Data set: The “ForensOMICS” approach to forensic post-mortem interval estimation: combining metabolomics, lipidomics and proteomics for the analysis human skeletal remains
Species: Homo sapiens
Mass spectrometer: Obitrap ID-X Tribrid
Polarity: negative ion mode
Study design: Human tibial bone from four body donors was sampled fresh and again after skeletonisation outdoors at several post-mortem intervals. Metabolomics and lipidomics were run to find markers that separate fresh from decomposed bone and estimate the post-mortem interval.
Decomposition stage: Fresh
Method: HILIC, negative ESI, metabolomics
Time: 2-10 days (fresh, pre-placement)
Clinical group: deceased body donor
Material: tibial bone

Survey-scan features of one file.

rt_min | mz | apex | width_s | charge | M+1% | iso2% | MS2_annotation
1.45 | 544.311 | 2.4e5 | 8 | - | - | - |
1.45 | 416.282 | 2.2e5 | 8 | 1 | 26 | - |
1.45 | 368.081 | 2.1e5 | 11 | 1 | 23 | - |
1.45 | 403.287 | 1.7e5 | 7 | - | - | - |
1.48 | 378.274 | 2.0e6 | 8 | 1 | 8 | 3 |
1.48 | 658.397 | 2.7e5 | 8 | 1 | 49 | 20 |
1.48 | 405.266 | 2.2e5 | 10 | - | - | - |
1.48 | 616.350 | 2.2e5 | 8 | 1 | 47 | - |
1.48 | 421.297 | 1.6e5 | 8 | - | - | - |
1.52 | 394.261 | 1.3e6 | 7 | 1 | 22 | 3 |
1.52 | 508.347 | 3.2e5 | 7 | 1 | 37 | 7 |
1.55 | 367.242 | 7.2e5 | 7 | 1 | 20 | 35 |
1.55 | 446.261 | 6.0e5 | 7 | 1 | 12 | - |
1.55 | 489.285 | 2.9e5 | 7 | - | - | - |
1.56 | 412.121 | 3.9e5 | 7 | 1 | 23 | - |
1.58 | 517.298 | 2.6e5 | 8 | - | - | - |
1.59 | 445.258 | 2.5e6 | 7 | - | - | - |
1.59 | 559.344 | 5.7e5 | 7 | 1 | 38 | 10 |
1.62 | 421.297 | 4.1e5 | 5 | 1 | 32 | - |
1.63 | 593.255 | 1.8e5 | 6 | 1 | 40 | - |
1.63 | 526.206 | 1.7e5 | 4 | 1 | 55 | - |
1.64 | 362.968 | 3.8e6 | 5 | 1 | 7 | - |
1.64 | 695.242 | 4.5e5 | 4 | 1 | 34 | - |
1.65 | 394.974 | 6.7e5 | 5 | 1 | 9 | - |
1.65 | 745.239 | 5.3e5 | 4 | 1 | 37 | - |
1.65 | 536.234 | 3.1e5 | 5 | 1 | 33 | - | C24H34N5O9-
1.65 | 548.018 | 1.9e5 | 5 | 1 | 26 | - |
1.66 | 412.964 | 6.2e6 | 5 | 1 | 8 | - |
1.66 | 368.975 | 2.5e6 | 4 | 1 | 8 | - |
1.66 | 353.231 | 5.0e5 | 7 | - | - | - |
1.66 | 598.015 | 3.7e5 | 3 | - | - | - |
1.66 | 373.171 | 2.7e5 | 5 | - | - | - |
1.66 | 369.226 | 2.5e5 | 4 | - | - | - |
1.66 | 444.971 | 2.4e5 | 5 | - | - | - |
1.66 | 396.187 | 2.4e5 | 5 | 1 | 17 | - |
1.66 | 377.232 | 2.1e5 | 4 | 1 | 19 | - |
1.66 | 367.211 | 2.0e5 | 5 | - | - | - |
1.66 | 497.235 | 1.8e5 | 4 | - | - | - |
1.66 | 359.221 | 1.8e5 | 8 | - | - | - |
1.66 | 467.224 | 1.7e5 | 5 | 1 | 27 | - |
1.66 | 511.250 | 1.6e5 | 6 | - | - | - |
1.66 | 490.228 | 1.6e5 | 6 | 1 | 32 | - |
1.68 | 462.961 | 1.4e6 | 5 | 1 | 10 | - |
1.68 | 418.971 | 3.0e5 | 5 | - | - | - |
1.68 | 380.975 | 1.8e5 | 5 | - | - | - |
1.68 | 363.142 | 1.6e5 | 5 | - | - | - |
1.69 | 410.203 | 2.1e5 | 7 | - | - | - |
1.70 | 476.977 | 3.3e5 | 5 | 1 | 15 | - |
1.71 | 534.982 | 3.2e5 | 4 | 1 | 13 | - |
1.71 | 512.958 | 3.0e5 | 5 | 1 | 13 | - |
1.72 | 666.057 | 3.1e6 | 5 | 1 | 49 | 13 |
1.73 | 355.228 | 2.4e5 | 5 | 1 | 25 | - |
1.75 | 371.278 | 2.9e5 | 8 | 1 | 26 | - |
1.77 | 421.278 | 3.4e5 | 9 | 1 | 24 | - |
1.78 | 736.135 | 2.3e5 | 6 | 1 | 53 | 15 |
1.81 | 421.224 | 3.9e5 | 6 | 1 | 23 | 10 |
1.81 | 515.129 | 2.3e5 | 6 | 1 | 29 | - |
1.82 | 379.154 | 9.9e5 | 5 | 1 | 20 | 5 |
1.82 | 520.908 | 3.9e5 | 8 | 1 | 11 | - |
1.82 | 513.017 | 3.4e5 | 6 | 1 | 15 | - |
1.82 | 365.139 | 3.3e5 | 6 | 1 | 19 | - |
1.82 | 379.208 | 2.7e5 | 7 | 1 | 19 | - |
1.82 | 353.199 | 2.2e5 | 8 | 1 | 22 | - |
1.82 | 583.116 | 1.6e5 | 7 | 1 | 23 | - |
1.83 | 452.921 | 5.6e5 | 8 | 1 | 11 | - |
1.83 | 447.141 | 3.9e5 | 5 | 1 | 20 | - |
1.83 | 373.043 | 2.8e5 | 9 | 1 | 36 | 17 |
1.83 | 588.895 | 2.8e5 | 9 | 1 | 15 | - |
1.83 | 468.895 | 2.6e5 | 7 | - | - | - |
1.83 | 400.907 | 2.2e5 | 7 | - | - | - |
1.84 | 384.933 | 6.0e5 | 8 | 1 | 8 | - |
1.84 | 536.882 | 2.6e5 | 8 | - | - | - |
1.85 | 363.214 | 3.6e5 | 9 | 1 | 20 | - |
1.86 | 431.201 | 1.7e5 | 9 | 1 | 31 | - |
1.87 | 604.869 | 1.9e5 | 9 | - | - | - |
1.90 | 393.170 | 6.9e5 | 9 | 1 | 22 | 5 |
1.90 | 461.157 | 2.5e5 | 9 | - | - | - |
1.90 | 529.144 | 2.2e5 | 8 | 1 | 24 | - |
1.92 | 395.242 | 2.2e5 | 6 | 1 | 28 | - |
1.93 | 447.062 | 3.0e5 | 8 | 1 | 43 | 26 |
1.93 | 657.457 | 1.8e5 | 6 | 1 | 42 | 12 |
1.95 | 371.064 | 2.9e5 | 6 | 1 | 29 | 16 |
1.98 | 489.276 | 3.9e6 | 5 | 1 | 30 | 6 |
1.98 | 431.263 | 4.3e5 | 6 | 1 | 24 | - |
1.99 | 407.185 | 4.6e5 | 6 | 1 | 22 | 4 |
2.01 | 365.216 | 5.8e5 | 6 | 1 | 18 | - |
2.01 | 415.268 | 4.7e5 | 7 | 1 | 24 | - |
2.01 | 452.276 | 1.6e5 | 7 | 1 | 25 | - | C21H43NO7P-
2.01 | 475.173 | 1.6e5 | 6 | 1 | 31 | - |
2.03 | 381.229 | 1.7e5 | 6 | 1 | 25 | - |
2.06 | 473.281 | 1.5e6 | 5 | 1 | 31 | 6 | C28H42O4P-
2.06 | 615.009 | 5.0e5 | 5 | 1 | 15 | - |
2.10 | 405.226 | 1.9e5 | 6 | 1 | 28 | - |
2.13 | 489.276 | 3.5e6 | 5 | 1 | 31 | 5 |
2.14 | 512.297 | 1.6e5 | 5 | 1 | 30 | - | LPC 14:0, C22H46NO7P [M+HCOO]-
2.16 | 681.001 | 2.5e5 | 7 | 1 | 20 | - |
2.19 | 538.313 | 4.1e5 | 7 | 1 | 32 | 6 |
2.19 | 588.328 | 1.7e5 | 6 | 1 | 41 | - | LPC 20:4, C28H50NO7P [M+HCOO]-
2.22 | 419.049 | 2.9e5 | 8 | 1 | 35 | 19 |
2.24 | 564.328 | 1.3e6 | 6 | 1 | 29 | 6 | LPC 18:2, C26H50NO7P [M+HCOO]-
2.24 | 394.294 | 2.4e5 | 5 | 1 | 22 | - |
2.27 | 599.318 | 5.6e5 | 6 | 1 | 34 | 8 | LPI 18:0, C27H53O12P [M-H]-
2.32 | 508.302 | 1.7e5 | 6 | 1 | 29 | - |
2.34 | 524.297 | 6.5e5 | 9 | 1 | 27 | 5 | C24H47NO9P-
2.39 | 523.362 | 1.7e5 | 6 | 1 | 31 | 6 | C30H51O7-
2.40 | 669.456 | 7.6e5 | 5 | 1 | 41 | 11 |
2.40 | 653.404 | 1.7e5 | 5 | 1 | 44 | - |
2.41 | 540.329 | 2.1e7 | 6 | 1 | 27 | 6 |
2.41 | 608.316 | 1.4e6 | 6 | 1 | 30 | 6 | C26H52NNaO11P-
2.41 | 676.303 | 5.7e5 | 6 | 1 | 29 | 8 |
2.41 | 701.424 | 4.0e5 | 6 | 1 | 50 | 15 | C40H61O10-
2.41 | 695.471 | 3.5e5 | 6 | 1 | 46 | - |
2.41 | 1035.659 | 3.0e5 | 5 | 1 | 64 | 20 |
2.41 | 744.290 | 2.9e5 | 7 | 1 | 33 | - |
2.41 | 655.419 | 2.7e5 | 6 | 1 | 39 | 10 |
2.41 | 447.062 | 2.3e5 | 8 | 1 | 35 | 27 |
2.41 | 592.291 | 1.8e5 | 6 | 1 | 25 | - |
2.41 | 733.134 | 1.7e5 | 6 | 1 | 66 | 47 |
2.41 | 530.300 | 1.6e5 | 6 | 1 | 29 | 30 |
2.42 | 812.277 | 1.6e5 | 7 | 1 | 34 | 11 |
2.43 | 480.307 | 2.2e5 | 6 | 1 | 32 | - | C23H47NO7P-
2.45 | 1061.674 | 1.6e5 | 5 | 1 | 57 | 21 |
2.46 | 452.276 | 7.0e5 | 6 | 1 | 23 | 4 | LPE 16:0, C21H44NO7P [M-H]-
2.46 | 493.067 | 1.7e5 | 9 | 1 | 39 | - |
2.47 | 566.344 | 7.9e6 | 7 | 1 | 31 | 6 | LPC 18:1, C26H52NO7P [M+HCOO]-
2.47 | 634.331 | 6.3e5 | 6 | 1 | 30 | 7 | C28H54NNaO11P-
2.47 | 702.319 | 2.5e5 | 8 | 1 | 31 | 10 |
2.47 | 488.282 | 2.0e5 | 5 | 1 | 34 | - |
2.48 | 635.505 | 4.7e5 | 5 | 1 | 42 | 15 |
2.48 | 749.591 | 2.3e5 | 6 | 1 | 58 | 24 |
2.51 | 478.292 | 7.3e5 | 7 | 1 | 26 | - | LPE 18:1, C23H46NO7P [M-H]-
2.51 | 592.360 | 2.2e5 | 6 | 1 | 40 | - |
2.52 | 479.335 | 2.2e5 | 9 | 1 | 36 | - |
2.54 | 524.334 | 6.2e5 | 6 | 1 | 30 | 5 |
2.54 | 405.266 | 2.0e5 | 8 | - | - | - |
2.55 | 559.471 | 1.9e5 | 6 | 1 | 39 | 12 | C36H63O4-
2.55 | 379.156 | 1.7e5 | 7 | 1 | 28 | - |
2.57 | 416.373 | 1.2e7 | 5 | 1 | 26 | 4 |
2.57 | 554.344 | 4.4e5 | 7 | 1 | 32 | 7 |
2.58 | 611.505 | 2.4e5 | 7 | 1 | 42 | 16 |
2.58 | 650.607 | 2.0e5 | 6 | 1 | 49 | - |
2.58 | 464.282 | 1.6e5 | 5 | 1 | 30 | - |
2.60 | 499.362 | 6.3e5 | 6 | 1 | 34 | 7 | C28H51O7-
2.61 | 436.281 | 1.3e6 | 5 | 1 | 22 | 5 | C21H43NO6P-
2.61 | 581.138 | 5.9e5 | 5 | 1 | 53 | 33 |
2.61 | 463.341 | 2.8e5 | 5 | 1 | 34 | - | C28H47O5-
2.63 | 526.349 | 1.5e6 | 6 | 1 | 26 | 6 | C25H53NO8P-
2.63 | 525.378 | 9.3e5 | 7 | 1 | 31 | 6 | C30H53O7-
2.63 | 725.482 | 2.5e5 | 9 | 1 | 57 | - |
2.67 | 552.365 | 1.9e6 | 6 | 1 | 32 | 6 |
2.67 | 462.297 | 4.0e5 | 8 | 1 | 27 | - | C23H45NO6P-
2.67 | 620.352 | 1.8e5 | 6 | 1 | 32 | - |
2.67 | 709.486 | 1.7e5 | 24 | - | - | - |
2.68 | 641.461 | 1.6e5 | 5 | 1 | 43 | 10 |
2.73 | 697.487 | 1.9e5 | 7 | 1 | 43 | - |
2.80 | 568.360 | 1.4e7 | 7 | 1 | 30 | 6 | LPC 18:0, C26H54NO7P [M+HCOO]-
2.81 | 636.347 | 1.2e6 | 7 | 1 | 32 | 7 | C28H56NNaO11P-
2.81 | 704.334 | 5.4e5 | 7 | 1 | 30 | 9 |
2.81 | 465.302 | 3.8e5 | 6 | - | - | - |
2.81 | 772.321 | 3.1e5 | 7 | 1 | 30 | 10 |
2.81 | 1091.721 | 1.9e5 | 4 | 1 | 57 | 24 |
2.81 | 587.505 | 1.8e5 | 4 | 1 | 42 | - |
2.82 | 840.308 | 1.6e5 | 7 | 1 | 43 | - |
2.83 | 491.357 | 4.6e6 | 12 | 1 | 35 | 7 |
2.83 | 449.310 | 2.2e6 | 13 | 1 | 33 | - |
2.83 | 658.397 | 7.0e5 | 12 | 1 | 51 | 19 |
2.83 | 594.375 | 4.1e5 | 7 | 1 | 40 | 8 |
2.83 | 419.318 | 4.0e5 | 13 | 1 | 30 | 5 |
2.83 | 616.350 | 3.7e5 | 12 | 1 | 49 | 19 |
2.83 | 405.266 | 2.3e5 | 8 | 1 | 24 | - |
2.83 | 569.335 | 1.8e5 | 12 | - | - | - |
2.84 | 355.157 | 1.2e6 | 5 | 1 | 23 | 2 |
2.84 | 379.267 | 6.7e5 | 9 | 1 | 21 | - |
2.84 | 811.591 | 4.1e5 | 6 | - | - | - |
2.84 | 403.287 | 2.1e5 | 10 | 1 | 29 | - |
2.84 | 537.487 | 1.9e5 | 4 | 1 | 44 | - | C34H65O4-
2.86 | 480.308 | 3.9e6 | 5 | 1 | 27 | 4 |
2.86 | 548.295 | 2.9e5 | 5 | 1 | 27 | - |
2.87 | 367.242 | 7.5e5 | 8 | 1 | 21 | 40 |
2.87 | 653.461 | 3.6e5 | 8 | 1 | 50 | 12 |
2.87 | 727.497 | 3.4e5 | 9 | - | - | - |
2.87 | 685.487 | 2.9e5 | 8 | 1 | 41 | - |
2.87 | 466.301 | 2.3e5 | 9 | - | - | - |
2.87 | 812.593 | 2.0e5 | 6 | - | - | - |
2.88 | 563.502 | 5.1e5 | 4 | 1 | 42 | 8 |
2.89 | 837.606 | 4.5e5 | 6 | 1 | 51 | 15 |
2.89 | 809.575 | 1.7e5 | 8 | 1 | 46 | - |
2.90 | 381.172 | 1.4e6 | 5 | 1 | 27 | 3 |
2.90 | 613.521 | 6.5e5 | 5 | 1 | 46 | 17 |
2.90 | 544.311 | 3.0e5 | 10 | - | - | - |
2.90 | 728.497 | 2.5e5 | 10 | - | - | - |
2.90 | 727.607 | 2.4e5 | 7 | 1 | 56 | 20 |
2.90 | 712.506 | 1.8e5 | 11 | 1 | 38 | - |
2.90 | 511.174 | 1.7e5 | 13 | - | - | - |
2.90 | 835.590 | 1.6e5 | 10 | - | - | - |
2.92 | 360.266 | 1.6e5 | 5 | 1 | 40 | 28 |
2.93 | 370.295 | 3.4e5 | 6 | 1 | 24 | - |
2.93 | 679.476 | 2.5e5 | 8 | 1 | 46 | 12 |
2.94 | 711.502 | 4.3e5 | 9 | - | - | - |
2.94 | 368.081 | 2.7e5 | 79 | - | - | - |
